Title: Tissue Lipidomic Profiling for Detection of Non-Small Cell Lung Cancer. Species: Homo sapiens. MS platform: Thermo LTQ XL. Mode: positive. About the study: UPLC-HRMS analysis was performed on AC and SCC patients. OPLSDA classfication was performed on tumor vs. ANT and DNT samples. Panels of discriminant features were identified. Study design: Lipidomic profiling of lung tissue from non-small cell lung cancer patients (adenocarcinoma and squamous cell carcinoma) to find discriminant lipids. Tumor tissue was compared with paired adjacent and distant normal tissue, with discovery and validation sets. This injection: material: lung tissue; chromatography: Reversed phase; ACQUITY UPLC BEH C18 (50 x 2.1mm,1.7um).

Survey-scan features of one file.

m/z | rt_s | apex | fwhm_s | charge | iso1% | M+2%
492.4771 | 349 | 2.0e7 | 9 | 1 | 38 | 7
510.4879 | 350 | 2.0e7 | 8 | 1 | 36 | -
706.5380 | 354 | 8.4e8 | 15 | 1 | 41 | 11
339.2891 | 356 | 3.4e7 | 20 | 1 | 24 | -
703.5103 | 356 | 1.9e7 | 17 | - | - | -
703.5747 | 358 | 2.9e9 | 18 | 1 | 41 | 10
184.0731 | 360 | 5.7e7 | 77 | 1 | 7 | -
703.6258 | 361 | 1.2e7 | 16 | 1 | 35 | -
536.5034 | 363 | 2.1e7 | 17 | 1 | 34 | 11
518.4928 | 363 | 1.9e7 | 17 | 1 | 37 | -
782.5697 | 369 | 1.4e9 | 17 | 1 | 48 | -
729.5896 | 371 | 4.9e7 | 16 | 1 | 43 | 10
808.5843 | 374 | 4.3e8 | 15 | 1 | 52 | 15
748.5266 | 374 | 2.3e7 | 17 | 1 | 56 | 18
764.5205 | 374 | 1.6e7 | 15 | - | - | -
732.5538 | 375 | 1.2e9 | 21 | 1 | 43 | 11
790.5732 | 378 | 1.5e7 | 12 | 1 | 58 | -
834.5993 | 383 | 3.2e7 | 29 | 1 | 55 | -
758.6261 | 384 | 1.6e7 | 12 | 1 | 30 | -
758.5693 | 386 | 2.9e9 | 23 | 1 | 44 | 12
836.5425 | 386 | 4.3e7 | 14 | 1 | 50 | -
784.5850 | 396 | 9.9e8 | 37 | 1 | 48 | 14
540.5347 | 398 | 1.3e7 | 12 | 1 | 38 | 11
551.5029 | 399 | 2.6e7 | 21 | 1 | 43 | 9
904.5901 | 401 | 5.8e7 | 38 | 1 | 50 | 15
705.5901 | 402 | 3.2e8 | 24 | 1 | 45 | 11
627.5342 | 402 | 6.9e7 | 38 | 1 | 48 | 12
818.6054 | 402 | 1.5e7 | 39 | 1 | 57 | -
577.5186 | 405 | 8.0e7 | 44 | 1 | 40 | 9
887.5632 | 405 | 2.5e7 | 38 | 1 | 51 | -
740.5207 | 408 | 7.1e7 | 21 | 1 | 47 | -
766.5743 | 413 | 4.9e8 | 20 | 1 | 51 | -
720.5532 | 413 | 2.2e8 | 22 | 1 | 45 | 11
717.5898 | 414 | 8.3e7 | 23 | 1 | 44 | 12
766.5367 | 414 | 6.6e7 | 21 | 1 | 45 | 14
792.5910 | 420 | 1.2e8 | 20 | 1 | 52 | -
812.5430 | 421 | 6.3e7 | 49 | 1 | 51 | -
762.5273 | 421 | 2.0e7 | 55 | 1 | 51 | -
746.5688 | 422 | 1.4e8 | 28 | 1 | 46 | 11
748.5270 | 422 | 1.3e8 | 22 | 1 | 53 | -
796.5837 | 422 | 7.9e7 | 15 | 1 | 53 | -
716.5579 | 422 | 3.1e7 | 21 | 1 | 37 | -
838.5581 | 422 | 1.4e7 | 51 | 1 | 55 | -
692.5584 | 422 | 1.3e7 | 18 | 1 | 42 | 11
716.5221 | 429 | 1.0e8 | 26 | 1 | 41 | 10
774.5424 | 429 | 3.5e7 | 28 | 1 | 76 | 27
610.1838 | 429 | 2.5e7 | 23 | 1 | 55 | 35
768.5899 | 431 | 5.7e8 | 23 | 1 | 51 | -
794.6056 | 435 | 6.2e8 | 25 | 1 | 52 | 13
742.5739 | 435 | 1.5e8 | 25 | 1 | 45 | -
880.5902 | 438 | 1.7e7 | 59 | - | - | -
814.5521 | 438 | 1.2e7 | 53 | - | - | -
718.5724 | 439 | 4.6e7 | 26 | - | - | -
742.5373 | 441 | 1.8e8 | 27 | 1 | 46 | 12
772.5841 | 443 | 2.0e8 | 21 | 1 | 46 | 14
820.6202 | 443 | 3.0e7 | 25 | 1 | 54 | 17
719.5755 | 443 | 2.0e7 | 29 | 1 | 23 | 6
603.5342 | 444 | 7.3e7 | 51 | 1 | 41 | -
834.5998 | 445 | 2.0e8 | 19 | 1 | 55 | -
812.6054 | 445 | 5.6e7 | 21 | - | - | -
810.6000 | 449 | 3.7e8 | 21 | 1 | 54 | -
747.6006 | 450 | 1.3e7 | 17 | 1 | 37 | -
813.6074 | 450 | 1.2e7 | 21 | - | - | -
836.6134 | 451 | 9.6e7 | 17 | 1 | 44 | 14
789.5462 | 451 | 4.8e7 | 30 | - | - | -
798.5973 | 451 | 1.5e7 | 23 | - | - | -
744.5895 | 453 | 2.6e8 | 15 | 1 | 48 | 10
663.4532 | 454 | 3.5e8 | 11 | 1 | 46 | 12
680.4796 | 454 | 1.2e8 | 11 | 1 | 50 | 12
770.6046 | 455 | 1.9e8 | 13 | 1 | 48 | 9
788.5428 | 455 | 1.0e8 | 30 | - | - | -
790.5474 | 455 | 1.3e7 | 30 | 1 | 23 | -
719.6052 | 457 | 1.3e7 | 12 | 1 | 41 | 14
721.5068 | 457 | 1.2e7 | 13 | 1 | 42 | 73
724.5272 | 458 | 4.0e8 | 29 | 1 | 44 | 12
538.5193 | 460 | 4.8e8 | 10 | 1 | 38 | 7
520.5087 | 460 | 4.0e8 | 11 | 1 | 38 | 7
264.2681 | 461 | 1.3e7 | 10 | 1 | 19 | -
734.6240 | 463 | 1.8e7 | 25 | - | - | -
734.5694 | 468 | 3.2e9 | 27 | 1 | 42 | 11
734.5009 | 470 | 2.1e7 | 26 | 1 | 28 | 8
750.5423 | 481 | 1.1e8 | 37 | 1 | 49 | 12
814.5580 | 487 | 2.7e7 | 11 | 1 | 54 | 15
760.5855 | 488 | 1.7e9 | 31 | 1 | 46 | 13
731.6056 | 488 | 1.6e8 | 21 | 1 | 45 | 12
810.6003 | 494 | 5.3e8 | 27 | 1 | 51 | -
700.5268 | 495 | 3.6e7 | 12 | 1 | 39 | 11
757.6213 | 495 | 3.5e7 | 17 | 1 | 56 | 13
783.6373 | 495 | 1.8e7 | 17 | 1 | 51 | 19
792.5527 | 496 | 2.1e7 | 15 | 1 | 54 | -
726.5420 | 497 | 2.6e7 | 40 | 1 | 45 | -
768.5525 | 498 | 1.4e7 | 17 | - | - | -
794.6048 | 499 | 2.9e7 | 26 | 1 | 53 | -
840.5741 | 504 | 4.7e7 | 19 | 1 | 49 | 15
786.6011 | 508 | 2.1e9 | 27 | 1 | 46 | 13
786.6764 | 512 | 1.3e7 | 26 | 1 | 49 | -
882.6052 | 514 | 2.2e7 | 15 | 1 | 56 | 19
865.5802 | 514 | 1.3e7 | 16 | 1 | 52 | 22
540.5351 | 515 | 2.8e7 | 25 | 1 | 37 | 8
809.6523 | 516 | 2.7e7 | 43 | - | - | -
